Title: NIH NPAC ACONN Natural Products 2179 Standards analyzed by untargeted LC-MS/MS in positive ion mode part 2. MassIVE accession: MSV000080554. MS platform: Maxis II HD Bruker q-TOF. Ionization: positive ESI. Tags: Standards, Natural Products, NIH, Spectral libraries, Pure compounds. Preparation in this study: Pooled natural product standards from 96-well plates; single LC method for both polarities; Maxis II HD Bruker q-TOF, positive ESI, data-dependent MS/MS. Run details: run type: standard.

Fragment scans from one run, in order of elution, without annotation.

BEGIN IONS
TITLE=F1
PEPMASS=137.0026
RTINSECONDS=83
74.0127 9
76.9975 20
77.9884 16
86.0037 21
86.9924 100
87.0891 3
87.9282 9
92.9809 5
95.0093 89
95.9974 74
96.1309 4
97.0098 6
97.9989 5
100.9919 10
102.9530 4
103.9217 4
104.0154 58
105.0162 5
107.0035 4
108.0123 14
109.0026 3
109.9638 3
116.0079 21
118.9464 6
END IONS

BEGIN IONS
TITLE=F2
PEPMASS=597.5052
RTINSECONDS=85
90.0183 9
95.0124 5
135.9776 6
136.9729 11
154.9858 21
155.9359 10
166.0153 7
170.9594 15
172.9959 15
178.9324 6
291.9391 6
328.9043 6
355.8824 7
384.8620 6
404.9910 6
439.1420 7
451.0840 6
453.9614 9
489.4880 7
498.5003 23
500.3802 7
507.9998 11
510.2230 7
519.4935 12
519.7582 7
519.9857 12
528.4944 100
529.0023 21
537.4156 6
538.5014 8
543.9749 8
545.9650 7
554.8771 10
563.9412 6
565.9615 10
569.9362 6
END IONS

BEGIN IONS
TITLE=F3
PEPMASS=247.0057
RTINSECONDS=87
75.9889 4
79.0190 3
96.9869 5
104.9924 4
108.9114 10
109.9804 10
125.0008 35
125.9735 7
126.9235 11
137.0147 4
140.9958 25
143.0122 53
143.9829 30
152.8872 4
153.8928 17
154.8998 5
157.0121 7
159.0084 100
166.9955 8
168.9174 44
168.9920 34
171.9061 50
171.9753 7
172.8711 3
185.1041 4
186.9278 74
186.9749 7
187.0027 72
189.9143 14
204.9382 7
END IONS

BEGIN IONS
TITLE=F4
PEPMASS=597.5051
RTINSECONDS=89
136.9724 8
152.9452 6
154.9851 11
170.9551 6
233.0004 3
247.9348 6
335.1545 4
337.9413 6
373.8746 4
394.8507 4
404.4898 5
416.9827 3
433.4865 5
442.4893 6
451.4928 7
453.9551 4
472.4898 4
494.5730 4
498.4881 3
507.4963 15
509.4968 3
519.4433 6
519.4898 25
525.8511 4
528.0551 3
528.4991 100
528.9993 21
529.4862 7
537.4977 9
558.2272 4
565.9640 6
END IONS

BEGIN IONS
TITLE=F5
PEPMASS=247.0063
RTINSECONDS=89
72.9383 5
90.9031 16
93.9858 4
94.0546 4
99.0077 5
108.9142 4
121.0416 3
124.0160 4
125.0029 15
126.9137 4
127.9926 4
131.1603 4
138.9664 6
140.9965 17
141.0187 5
143.0118 37
143.9835 38
153.8893 22
157.0121 9
158.9828 6
159.0073 100
161.0193 5
168.9171 30
168.9856 18
171.9046 41
171.9809 8
172.9102 3
173.9013 5
184.9987 11
186.7787 4
186.9287 54
187.0020 59
187.9331 6
188.0016 3
188.9290 9
189.9126 14
END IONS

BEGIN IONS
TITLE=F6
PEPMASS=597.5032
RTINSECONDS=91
152.9464 9
154.9837 14
172.9961 18
185.9476 6
197.8699 5
247.9306 12
249.0015 5
279.9012 5
297.8423 6
321.9272 10
329.9841 6
355.4405 7
404.4954 6
442.4928 14
451.4921 6
453.9561 9
460.4959 9
463.4946 8
465.1918 7
472.4882 6
498.3867 5
498.4922 8
507.4788 6
508.0114 13
519.4879 18
519.9891 7
528.4988 100
529.0002 23
529.5012 7
537.4638 6
537.5165 15
538.5190 7
539.9944 8
545.4850 12
545.9865 10
565.9725 10
END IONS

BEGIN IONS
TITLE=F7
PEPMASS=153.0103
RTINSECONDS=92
78.9965 38
79.0202 6
87.9542 3
88.9062 4
90.9044 5
90.9417 10
90.9840 6
97.0077 100
101.0140 13
104.9947 17
106.9693 10
108.9895 9
109.0126 16
110.0191 13
118.0157 5
120.9415 5
123.0124 22
123.9791 5
127.0021 10
135.9413 4
137.9206 4
138.9974 8
140.0115 9
140.9832 23
141.0175 17
142.9744 3
END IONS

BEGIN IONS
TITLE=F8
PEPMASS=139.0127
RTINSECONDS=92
77.0050 5
78.9977 36
79.0196 20
86.0015 6
87.9054 4
88.9287 5
88.9952 31
90.9791 11
96.0050 17
97.0078 100
99.0035 5
101.9961 8
104.9572 7
106.9462 11
107.9741 7
108.9909 5
109.0150 7
115.0178 5
117.0145 4
118.0179 31
122.9667 9
123.9610 7
END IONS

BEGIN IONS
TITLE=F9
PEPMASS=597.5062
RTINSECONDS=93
104.0313 5
152.9438 7
154.9936 5
155.9340 13
155.9919 8
166.0299 6
170.9564 7
188.9664 7
236.9910 6
250.9148 5
294.1024 5
312.9577 5
319.9487 6
321.9279 6
340.0859 5
340.8884 6
341.9271 6
346.7318 6
401.6763 6
442.4902 8
451.5012 8
452.0031 7
454.9333 7
464.0677 8
519.4954 19
525.0405 5
528.3947 6
528.4962 100
529.0003 14
529.4952 7
530.4937 9
537.4979 11
537.5380 7
537.9976 7
545.9729 6
565.9581 6
END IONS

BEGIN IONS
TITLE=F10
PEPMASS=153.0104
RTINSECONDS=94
71.0899 14
72.9371 7
78.9962 15
79.0207 11
87.9471 5
88.9930 21
97.0079 100
100.9418 7
101.0114 30
104.9798 7
104.9963 15
106.9753 14
107.9461 10
107.9787 7
108.9885 14
110.0210 18
118.0151 18
120.9933 4
122.9723 15
123.0086 21
126.9988 12
137.0252 7
137.9397 13
138.9939 6
140.9802 26
141.0152 49
141.9881 24
143.9696 4
150.9774 9
END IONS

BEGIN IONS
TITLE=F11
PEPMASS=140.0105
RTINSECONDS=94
76.9688 20
78.9971 67
80.9932 52
96.9967 35
97.0091 33
99.0053 100
100.0051 18
102.9713 8
104.0030 18
105.9666 17
107.9642 18
110.0121 33
117.0153 7
118.9939 19
122.9684 13
124.9629 37
125.0022 20
126.9605 9
END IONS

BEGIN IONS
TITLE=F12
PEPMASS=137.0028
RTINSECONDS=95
70.9818 5
74.0133 6
77.9881 25
86.0039 17
86.9713 3
86.9923 67
90.9367 5
95.0086 100
95.9988 39
97.0086 12
100.9908 5
104.0149 34
END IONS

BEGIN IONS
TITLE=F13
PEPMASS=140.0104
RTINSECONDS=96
78.9958 60
90.9512 14
90.9881 34
94.9728 8
97.0090 100
98.9818 15
99.0023 80
106.9626 11
109.1494 11
109.9613 12
110.0108 11
117.0149 33
118.0200 18
119.0167 26
122.9861 18
123.9779 14
124.9655 60
END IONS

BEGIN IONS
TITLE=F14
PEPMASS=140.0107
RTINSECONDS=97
77.9862 16
80.9864 31
88.9562 9
88.9898 26
93.9841 13
96.9657 19
97.0044 100
99.0038 45
105.0091 26
105.9638 10
117.0153 12
118.0078 18
120.0235 10
122.9720 15
122.9894 13
123.9769 42
124.9643 28
END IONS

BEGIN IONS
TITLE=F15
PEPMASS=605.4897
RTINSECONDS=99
122.9420 4
149.9574 4
150.9534 6
152.9471 32
155.9359 20
166.0266 5
168.9656 3
170.9581 100
171.9553 7
172.9573 12
173.9493 5
175.9803 4
188.9708 14
246.9162 4
254.9722 3
265.9416 4
299.9349 4
319.9357 4
321.9308 7
324.9272 5
341.9395 6
358.8568 3
489.4861 7
525.9640 4
536.4893 7
544.5013 8
545.3106 4
545.4900 83
545.9900 23
546.4882 12
565.9643 9
566.4825 9
567.0013 4
575.4888 17
575.9925 4
576.4875 6
END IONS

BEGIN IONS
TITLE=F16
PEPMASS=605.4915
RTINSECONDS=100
89.9054 4
123.9963 5
137.9228 7
144.9915 5
150.9522 5
152.9473 59
153.9425 6
154.9430 7
155.9340 13
168.9606 12
170.9578 100
171.9547 9
173.9437 7
188.9694 17
229.9234 4
247.9346 5
264.9315 5
299.9285 5
321.9292 4
411.9579 5
433.9323 7
480.2265 3
489.9768 6
523.9873 4
527.4842 9
536.4672 4
536.9839 8
543.9627 4
545.4901 95
545.9872 29
565.9584 6
566.4879 15
566.9611 5
575.4866 11
575.9924 5
588.0137 4
END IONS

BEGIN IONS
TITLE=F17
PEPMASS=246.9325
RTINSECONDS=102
79.0201 12
90.9047 9
95.9682 3
99.0022 10
107.0564 3
108.9133 10
109.9797 5
118.9890 3
120.0595 4
123.0074 4
125.0010 10
125.9733 4
126.9226 4
127.9935 7
135.9319 3
140.9984 21
143.0125 53
143.9826 32
146.9086 3
153.8937 34
153.9790 3
157.0088 4
159.0082 100
161.0324 4
161.9907 5
168.9198 25
168.9930 22
171.9052 52
186.9288 42
187.0023 47
187.9355 4
189.9159 16
190.9178 4
196.9566 3
204.9427 4
END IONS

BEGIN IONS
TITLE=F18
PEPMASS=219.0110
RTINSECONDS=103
81.0027 3
88.9928 4
97.0076 9
99.0070 7
110.9828 4
120.9895 6
122.9878 8
124.9666 5
125.9745 4
136.0590 4
140.9969 19
142.9755 4
143.9840 52
152.9681 10
157.0093 4
158.9555 14
159.0077 100
161.9923 8
163.9883 3
164.9673 4
178.9465 3
219.0085 6
END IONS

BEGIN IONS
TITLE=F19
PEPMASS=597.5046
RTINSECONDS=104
136.9766 8
154.9859 11
158.9813 6
168.9786 9
170.9601 17
172.9960 7
186.9841 7
239.0761 5
246.9216 5
247.9315 9
253.2597 7
265.9458 4
321.9215 4
322.8433 4
324.9357 4
342.9047 5
390.9820 4
395.4820 10
406.6751 5
441.2899 4
472.0473 6
489.4766 5
498.5044 6
499.4904 8
507.5051 18
519.4913 10
519.9987 14
528.4966 100
528.9970 16
529.4872 17
537.4924 21
538.0013 6
545.4845 4
545.9551 9
565.9677 21
566.9509 6
END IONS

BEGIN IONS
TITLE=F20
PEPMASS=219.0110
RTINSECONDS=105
97.0059 5
99.0047 13
102.9319 7
110.9854 5
117.0055 4
121.9876 5
125.9737 4
140.9968 19
142.9750 3
143.9295 10
143.9845 54
149.9976 5
151.0299 3
152.9795 4
157.0137 3
158.9529 11
159.0081 100
160.0120 4
178.9491 4
206.9714 3
219.0107 10
END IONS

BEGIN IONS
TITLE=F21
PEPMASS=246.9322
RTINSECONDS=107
79.0505 5
90.9036 32
105.0411 5
120.9429 4
124.9998 31
125.9700 10
126.9301 5
138.9978 3
140.9959 27
141.9634 3
142.0051 4
143.0135 69
143.9838 37
144.9338 4
153.8948 33
153.9298 5
157.0136 3
159.0073 100
159.0945 3
160.0041 5
166.9929 5
168.1117 3
168.9150 29
168.9912 18
171.9054 68
171.9758 8
175.9880 5
181.0369 5
186.9279 52
187.0016 75
187.9434 6
189.9146 34
204.9450 7
209.9528 4
END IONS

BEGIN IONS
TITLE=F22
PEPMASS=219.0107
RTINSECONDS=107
78.9938 3
80.9945 4
88.0148 6
96.9921 4
97.0076 6
99.0043 7
110.9865 5
117.0182 4
120.9911 5
125.9765 10
128.9940 3
140.9968 16
143.9294 11
143.9807 36
156.9696 4
158.9566 11
159.0069 100
160.0087 4
168.9484 4
176.9796 3
193.0172 4
201.0019 4
205.9746 3
219.0127 13
END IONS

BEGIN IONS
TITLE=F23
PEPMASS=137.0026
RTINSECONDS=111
77.9868 12
78.9948 6
79.0238 3
85.0414 5
86.0026 45
86.9924 47
87.0864 3
87.9273 6
90.1095 5
94.0416 8
95.0099 96
95.9997 100
97.0033 7
99.0043 4
102.9529 6
104.0151 66
104.9571 5
116.0070 8
118.0041 3
118.9386 3
122.0352 7
END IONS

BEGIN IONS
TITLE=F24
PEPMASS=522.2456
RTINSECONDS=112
72.0806 1
84.0793 3
112.0770 3
112.1117 4
123.0462 2
137.0641 1
140.0706 2
150.0930 5
152.1075 2
165.0535 1
166.0850 2
168.0661 4
173.0563 3
192.0682 1
194.0814 8
195.0904 5
196.0970 11
210.1131 2
212.0918 3
228.1218 2
240.0843 1
253.1562 2
387.2178 1
429.2054 1
444.2170 2
446.2319 13
447.2344 1
460.2455 3
461.2282 1
462.2215 2
478.2567 13
479.2619 2
490.2257 2
494.2447 2
505.2283 2
522.2482 100
END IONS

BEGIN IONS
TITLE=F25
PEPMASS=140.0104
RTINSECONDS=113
74.9878 33
78.9844 21
79.9755 31
80.9898 56
88.9918 61
97.0081 100
99.0034 73
109.9372 27
110.0071 50
117.0028 18
120.9832 24
124.9644 58
129.9572 21
END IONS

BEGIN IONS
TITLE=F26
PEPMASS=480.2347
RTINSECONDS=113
81.0670 5
91.0543 6
93.0704 4
107.0481 4
107.0865 4
121.0631 6
123.0441 40
123.1142 12
133.0539 3
133.1011 7
151.1153 10
152.0383 3
153.0191 6
164.9943 4
165.0544 18
171.0298 5
174.9701 3
175.9884 3
210.0757 12
222.0629 3
222.1133 71
223.1119 3
228.0860 14
236.1265 7
237.0294 3
241.0268 3
241.0698 3
242.0975 3
293.1873 3
310.2171 4
375.0748 4
409.4252 3
419.1141 4
421.2489 3
462.2264 3
480.2363 100
END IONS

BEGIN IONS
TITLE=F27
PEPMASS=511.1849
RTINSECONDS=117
73.0283 3
79.0205 100
81.0308 3
85.0281 22
91.0542 29
97.0273 10
127.0401 8
145.0275 13
145.0512 15
161.0440 5
162.0316 19
163.0367 4
163.0616 10
177.0550 32
217.0902 5
241.0114 5
253.1069 4
265.1550 10
325.1086 4
END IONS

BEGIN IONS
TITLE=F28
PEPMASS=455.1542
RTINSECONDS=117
83.0443 1
109.0977 1
115.8475 1
116.9885 1
120.9393 1
121.0689 2
133.0962 1
139.0544 1
140.0663 2
143.9888 2
149.9582 1
155.1041 1
162.1257 1
163.0383 9
168.9604 1
177.0359 1
179.1062 2
184.0415 2
204.0472 1
258.9893 1
272.9847 1
279.0838 1
281.0392 1
292.0186 1
293.1017 2
309.0655 2
316.8797 2
319.1385 1
372.9894 1
377.0860 12
377.1492 1
378.0926 3
397.2401 2
417.0746 1
443.1397 1
455.1544 100
END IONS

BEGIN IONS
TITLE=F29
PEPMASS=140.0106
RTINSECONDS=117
76.9402 19
76.9634 13
78.9961 15
85.0383 13
88.9879 22
96.0469 16
97.0075 100
99.0051 49
108.9957 22
109.0114 20
110.0114 18
123.9755 17
124.9599 35
125.9742 28
127.9572 32
137.9464 19
END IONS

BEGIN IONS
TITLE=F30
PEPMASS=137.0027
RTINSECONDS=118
71.0021 5
76.9954 6
77.9869 45
78.9774 6
79.9097 4
86.0031 30
86.9658 3
86.9933 100
87.1140 3
87.9278 6
87.9953 27
90.9953 5
95.0094 77
95.0495 4
95.9988 92
96.9999 5
100.9798 3
104.0158 46
105.0041 4
107.9816 3
108.0104 6
108.9944 4
116.0058 23
116.9120 3
118.9490 5
125.0119 7
END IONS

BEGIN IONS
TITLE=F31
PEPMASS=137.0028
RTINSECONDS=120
74.9754 3
74.9900 4
76.9952 6
77.9884 18
85.9755 4
86.0033 36
86.9924 63
87.9303 3
92.0343 4
95.0097 100
95.9986 79
97.0014 8
99.0044 7
102.9547 5
104.0143 33
105.0155 4
106.0109 3
107.0014 5
108.9948 4
116.0053 10
117.0026 3
120.0016 3
END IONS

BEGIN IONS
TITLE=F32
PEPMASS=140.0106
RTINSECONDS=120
78.9965 45
79.9845 24
80.9844 23
81.0170 16
88.9791 11
88.9913 14
90.9875 38
93.9922 23
97.0080 100
99.0059 93
108.9771 18
108.9910 17
110.0101 45
115.0183 14
118.9927 13
119.0169 42
124.9642 27
124.9923 22
125.9738 13
127.9360 18
END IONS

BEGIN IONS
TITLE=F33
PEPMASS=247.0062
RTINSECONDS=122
88.9935 3
90.9029 13
97.0123 4
99.0029 7
108.9148 13
125.0025 15
125.9740 10
126.0065 4
126.9246 8
126.9990 5
131.0716 3
132.0904 4
140.9956 22
143.0129 69
143.9844 55
144.9879 8
145.0110 3
153.8938 37
157.0207 4
159.0079 100
161.0137 5
166.9960 5
168.9173 50
168.9911 35
169.9167 6
170.8624 3
171.9043 71
174.1316 4
186.9284 87
187.0006 67
187.9196 3
188.9243 3
189.1159 3
189.9154 20
204.9412 12
218.1160 4
END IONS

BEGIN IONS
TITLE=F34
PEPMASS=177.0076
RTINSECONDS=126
76.9979 7
86.0030 30
86.9957 15
87.9970 5
91.0540 4
95.0090 100
96.0063 41
97.0060 14
104.0142 57
105.0128 16
106.9997 3
108.9955 8
116.0062 20
117.0029 11
118.0007 7
125.0106 8
126.0098 4
146.0051 4
147.0050 7
END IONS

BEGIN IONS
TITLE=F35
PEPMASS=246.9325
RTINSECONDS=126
90.9031 23
101.0041 3
106.9940 4
108.9102 7
109.9159 3
118.9093 7
118.9980 4
123.0084 4
124.0018 3
125.0011 35
126.9270 14
126.9727 3
127.9862 4
140.9966 17
141.0190 5
143.0114 50
143.9834 58
153.8945 65
153.9755 3
155.8899 5
157.0787 3
159.0080 100
159.1414 3
165.1187 3
168.9172 50
168.9927 28
171.9049 58
173.1059 3
176.0773 4
177.0152 4
184.1107 5
186.9301 74
187.0028 51
189.8922 3
189.9167 16
204.9409 4
END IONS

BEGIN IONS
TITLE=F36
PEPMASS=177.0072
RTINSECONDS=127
76.9985 7
77.9866 8
78.0448 4
86.0040 23
86.9923 11
87.9974 6
91.0547 6
94.9869 3
95.0098 100
96.0054 30
97.0053 10
97.9975 4
104.0144 49
105.0122 8
108.9954 9
116.0057 30
117.0065 17
117.9996 12
125.0108 18
126.0089 6
138.0018 4
146.0086 9
147.0055 13
END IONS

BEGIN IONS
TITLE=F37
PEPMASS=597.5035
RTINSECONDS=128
95.0095 6
136.9744 17
141.0262 5
152.9455 5
154.9856 24
165.0299 6
170.9577 14
172.9983 6
188.9757 6
247.9311 6
250.9333 9
285.0837 7
321.9285 10
341.9403 16
395.4874 10
397.0876 7
424.4815 8
433.9394 8
451.4926 5
453.9518 9
472.4792 7
491.1192 6
498.4942 9
507.5026 6
519.4890 37
528.4050 5
528.4976 100
528.9963 27
529.3625 5
529.4813 14
537.5006 15
538.5087 5
545.4890 7
545.8967 5
545.9587 15
562.2047 6
END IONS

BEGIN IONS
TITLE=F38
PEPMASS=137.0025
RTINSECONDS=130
76.9989 17
77.9871 13
86.0043 25
86.9937 65
88.0009 7
92.9906 4
95.0085 100
95.9987 78
97.0015 4
99.0050 3
100.9915 4
102.9518 3
104.0154 52
108.0120 7
116.0080 4
END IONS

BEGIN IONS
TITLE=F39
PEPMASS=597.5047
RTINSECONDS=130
79.0208 6
81.9483 5
95.0099 5
99.9924 6
136.9749 12
139.1260 5
145.0269 5
147.0780 8
170.9647 6
172.9934 5
230.9260 5
265.1142 6
265.8369 8
284.1178 6
297.9352 5
319.9467 6
320.9158 8
321.9312 5
433.9343 8
442.4877 8
451.4883 15
451.9604 7
489.4947 8
507.1643 6
507.4972 6
508.0009 7
519.4922 36
519.9911 12
528.4993 100
528.9984 26
529.4987 13
537.5041 19
545.9258 7
545.9695 6
546.4918 7
565.9760 12
END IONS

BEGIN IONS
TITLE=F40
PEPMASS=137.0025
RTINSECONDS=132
72.0932 4
76.9954 9
77.9868 39
86.0036 50
86.0518 3
86.1141 3
86.9937 74
87.9320 12
88.0086 3
89.9396 3
95.0090 100
95.9982 67
97.0002 15
102.9541 3
104.0146 44
108.9790 3
116.0060 18
119.0010 4
125.0143 12
END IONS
